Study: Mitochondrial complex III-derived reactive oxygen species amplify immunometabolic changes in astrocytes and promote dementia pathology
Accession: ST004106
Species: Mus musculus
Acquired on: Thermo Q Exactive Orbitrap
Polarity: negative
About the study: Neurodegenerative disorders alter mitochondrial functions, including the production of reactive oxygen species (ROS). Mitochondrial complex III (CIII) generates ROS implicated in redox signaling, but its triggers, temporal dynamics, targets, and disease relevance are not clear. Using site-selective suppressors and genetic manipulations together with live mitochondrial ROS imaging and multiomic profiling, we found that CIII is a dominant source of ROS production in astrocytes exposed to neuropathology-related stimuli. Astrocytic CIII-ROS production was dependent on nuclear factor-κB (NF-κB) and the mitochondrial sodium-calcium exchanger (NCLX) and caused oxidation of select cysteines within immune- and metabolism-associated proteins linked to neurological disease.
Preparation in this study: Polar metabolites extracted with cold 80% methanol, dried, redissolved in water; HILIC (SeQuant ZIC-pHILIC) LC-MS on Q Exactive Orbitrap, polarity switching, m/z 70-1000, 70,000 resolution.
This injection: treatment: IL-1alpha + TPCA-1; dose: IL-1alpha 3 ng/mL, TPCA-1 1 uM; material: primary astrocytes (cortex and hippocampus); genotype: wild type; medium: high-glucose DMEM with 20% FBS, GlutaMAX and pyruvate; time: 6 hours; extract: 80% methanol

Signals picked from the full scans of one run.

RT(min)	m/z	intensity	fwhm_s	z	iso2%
10.22	144.030	4.6e5	11	-	-
10.24	288.076	2.1e7	7	1	4
10.24	108.012	1.4e7	6	1	3
10.24	242.051	4.7e6	19	-	-
10.24	165.040	3.4e6	8	1	2
10.24	124.007	3.4e6	4	-	-
10.24	87.009	1.9e6	19	-	-
10.24	168.024	1.3e6	12	-	-
10.26	155.002	1.4e6	22	-	-
10.26	190.015	1.1e6	6	-	-
10.26	239.014	6.4e5	5	-	-
10.28	145.062	2.3e6	4	-	-
10.28	304.070	7.0e5	7	-	-
10.28	325.125	5.1e5	7	-	-
10.30	335.049	1.8e6	7	1	-
10.30	165.971	4.8e5	5	-	-
10.32	292.035	2.1e6	5	-	-
10.34	215.033	3.8e8	6	1	33
10.34	167.021	2.5e7	12	-	-
10.34	134.895	1.8e6	5	-	-
10.34	181.966	1.5e6	12	-	-
10.34	271.004	1.5e6	20	-	-
10.34	217.047	8.6e5	8	-	-
10.34	112.999	8.4e5	20	-	-
10.34	217.018	8.3e5	6	-	-
10.34	217.021	7.3e5	7	-	-
10.34	136.891	6.7e5	5	-	-
10.34	122.025	6.1e5	80	-	-
10.34	347.074	6.0e5	7	-	-
10.34	183.963	4.9e5	12	-	-
10.34	414.128	4.6e5	5	-	-
10.34	293.010	4.2e5	7	-	-
10.36	96.970	7.8e6	7	-	-
10.36	319.006	2.6e6	7	1	36
10.36	92.928	1.6e6	14	-	-
10.36	283.030	9.0e5	8	-	-
10.36	318.009	5.9e5	7	-	-
10.40	130.889	1.0e7	8	1	39
10.40	128.892	8.7e6	8	1	-
10.40	197.022	1.7e6	19	-	-
10.40	134.884	6.1e5	8	-	-
10.40	152.936	5.2e5	38	-	-
10.40	127.015	4.8e5	262	-	-
10.42	280.103	4.8e6	13	1	2
10.42	72.943	1.5e6	6	-	-
10.42	250.093	1.3e6	12	-	-
10.42	140.976	1.0e6	11	-	-
10.42	142.973	8.9e5	11	-	-
10.42	160.061	8.1e5	14	-	-
10.42	124.002	8.1e5	9	-	-
10.42	195.976	6.6e5	11	-	-
10.42	193.979	5.6e5	11	-	-
10.42	199.019	5.4e5	20	-	-
10.42	87.972	4.9e5	11	-	-
10.44	112.999	1.7e6	13	-	-
10.44	145.015	4.7e5	6	-	-
10.46	124.007	1.7e8	9	1	5
10.46	125.010	3.6e6	9	-	-
10.46	249.022	3.4e6	9	1	9
10.46	145.054	1.3e6	9	-	-
10.46	125.007	1.2e6	9	-	-
10.46	238.984	8.9e5	20	1	84
10.46	79.957	8.5e5	8	-	-
10.46	158.046	8.0e5	16	-	-
10.46	145.071	5.9e5	15	-	-
10.46	101.072	4.5e5	15	-	-
10.48	288.120	9.8e6	13	1	2
10.48	176.056	5.1e6	15	1	-
10.48	96.970	4.3e6	5	-	-
10.48	125.004	6.6e5	11	-	-
10.48	290.088	5.1e5	15	1	-
10.50	145.062	4.8e8	15	1	1
10.50	181.038	1.3e7	13	1	36
10.50	146.059	3.4e6	15	1	7
10.50	117.019	9.6e5	66	-	-
10.50	109.041	8.0e5	15	-	-
10.50	128.010	4.4e5	13	-	-
10.51	127.051	1.9e7	9	1	1
10.51	72.943	2.2e6	15	-	-
10.51	125.035	1.4e6	15	-	-
10.51	70.946	1.4e6	16	-	-
10.51	94.990	1.1e6	38	-	-
10.51	217.048	9.1e5	7	-	-
10.51	74.940	5.5e5	19	-	-
10.55	162.842	1.8e6	8	-	-
10.55	164.839	1.6e6	8	-	-
10.55	159.845	6.8e5	7	-	-
10.55	161.842	6.6e5	7	-	-
10.57	146.065	2.2e7	9	-	-
10.57	308.098	1.6e7	13	1	-
10.57	145.057	2.8e6	7	-	-
10.57	129.039	9.1e5	14	-	-
10.57	275.054	6.3e5	15	1	41
10.57	344.075	5.0e5	13	-	-
10.59	80.917	1.7e6	6	-	-
10.61	96.970	9.8e6	11	-	-
10.61	78.919	2.4e6	5	-	-
10.61	112.999	1.3e6	7	-	-
10.61	224.988	7.4e5	9	-	-
10.61	226.986	7.3e5	9	-	-
10.61	87.009	5.9e5	5	-	-
10.61	78.959	5.1e5	17	-	-
10.61	132.868	4.4e5	19	-	-
10.65	70.946	9.3e5	11	-	-
10.67	78.919	1.8e6	9	-	-
10.75	145.062	1.0e8	9	-	-
10.75	330.919	1.7e6	11	1	44
10.75	198.954	1.3e6	19	-	-
10.75	698.078	1.2e6	11	1	33
10.75	172.958	5.3e5	37	-	-
10.75	258.921	5.1e5	18	-	-
10.75	134.884	4.3e5	17	-	-
10.77	104.035	4.8e6	4	-	-
10.77	576.030	5.2e5	9	1	39
10.77	329.922	4.8e5	11	-	-
10.79	131.046	5.7e6	9	1	-
10.79	252.941	1.2e6	17	-	-
10.79	540.053	7.8e5	9	1	-
10.79	113.036	5.2e5	9	-	-
10.79	254.938	5.2e5	18	-	-
10.79	190.892	4.5e5	12	1	90
10.81	195.051	1.6e7	12	1	1
10.81	154.062	8.8e6	8	-	-
10.81	225.099	5.2e6	11	1	-
10.81	92.928	3.1e6	14	-	-
10.81	161.057	2.4e6	11	1	-
10.81	94.925	2.2e6	14	-	-
10.81	312.908	9.9e5	13	1	47
10.81	129.039	5.8e5	36	-	-
10.83	104.035	4.8e7	6	-	-
10.83	96.970	1.4e7	9	-	-
10.83	118.051	5.3e6	13	-	-
10.83	132.946	3.4e6	14	-	-
10.83	134.943	1.2e6	14	1	-
10.83	87.009	6.8e5	45	-	-
10.83	299.024	5.3e5	11	-	-
10.83	307.971	5.0e5	11	-	-
10.83	116.046	4.8e5	11	-	-
10.85	208.934	1.2e7	13	-	-
10.85	165.040	4.7e6	12	1	-
10.85	282.065	2.8e6	14	1	5
10.85	174.947	2.6e6	11	-	-
10.85	134.895	2.2e6	26	-	-
10.85	160.061	1.3e6	6	-	-
10.85	209.934	1.2e6	13	1	-
10.85	72.009	1.0e6	5	-	-
10.85	318.076	7.3e5	11	1	-
10.85	136.891	6.8e5	27	-	-
10.85	186.052	4.5e5	11	-	-
10.87	215.033	4.3e7	9	1	34
10.87	214.048	2.7e7	12	1	1
10.87	307.114	2.1e7	11	1	2
10.87	343.091	2.3e6	9	1	30
10.87	164.839	1.9e6	6	-	-
10.87	162.842	1.8e6	6	-	-
10.87	272.007	1.7e6	12	1	34
10.87	187.072	1.7e6	9	1	-
10.87	379.082	8.8e5	15	1	-
10.87	166.835	8.2e5	6	-	-
10.87	134.047	7.9e5	91	-	-
10.87	159.845	6.9e5	5	-	-
10.87	161.842	6.4e5	5	-	-
10.87	217.048	5.6e5	11	-	-
10.89	318.042	2.2e6	14	1	37
10.89	305.045	7.0e5	20	-	-
10.89	155.065	6.8e5	19	1	-
10.89	429.104	6.5e5	8	-	-
10.89	148.061	4.9e5	13	-	-
10.89	451.086	4.3e5	8	-	-
10.91	96.970	1.3e7	9	1	29
10.91	210.931	4.7e6	13	-	-
10.91	74.025	3.6e6	12	1	-
10.91	140.012	2.2e6	5	-	-
10.91	84.951	1.0e6	7	-	-
10.91	142.009	8.1e5	7	-	-
10.91	286.912	6.4e5	14	-	-
10.93	104.035	1.3e8	11	1	1
10.93	105.038	4.6e6	8	-	-
10.93	82.954	2.9e6	13	-	-
10.93	98.949	7.1e5	23	-	-
10.93	197.958	5.3e5	18	-	-
10.95	155.002	7.5e5	19	-	-
10.97	377.085	2.8e6	17	1	-
10.97	270.065	1.3e6	11	1	-
10.97	161.994	6.6e5	10	-	-
10.97	376.101	5.7e5	12	1	-
10.99	236.077	2.7e6	11	1	-
10.99	131.082	2.6e6	12	1	-
10.99	217.063	1.6e6	7	1	-
10.99	116.035	9.0e5	16	-	-
10.99	272.054	5.7e5	12	-	-
10.99	216.067	4.5e5	7	-	-
11.01	174.088	7.5e6	13	1	1
11.03	82.954	1.8e6	8	-	-
11.03	130.957	7.8e5	6	-	-
11.05	210.065	1.0e6	13	1	34
11.07	89.024	2.9e6	41	-	-
11.07	88.040	1.0e6	42	-	-
11.07	88.004	8.2e5	49	-	-
11.07	101.024	5.1e5	27	-	-
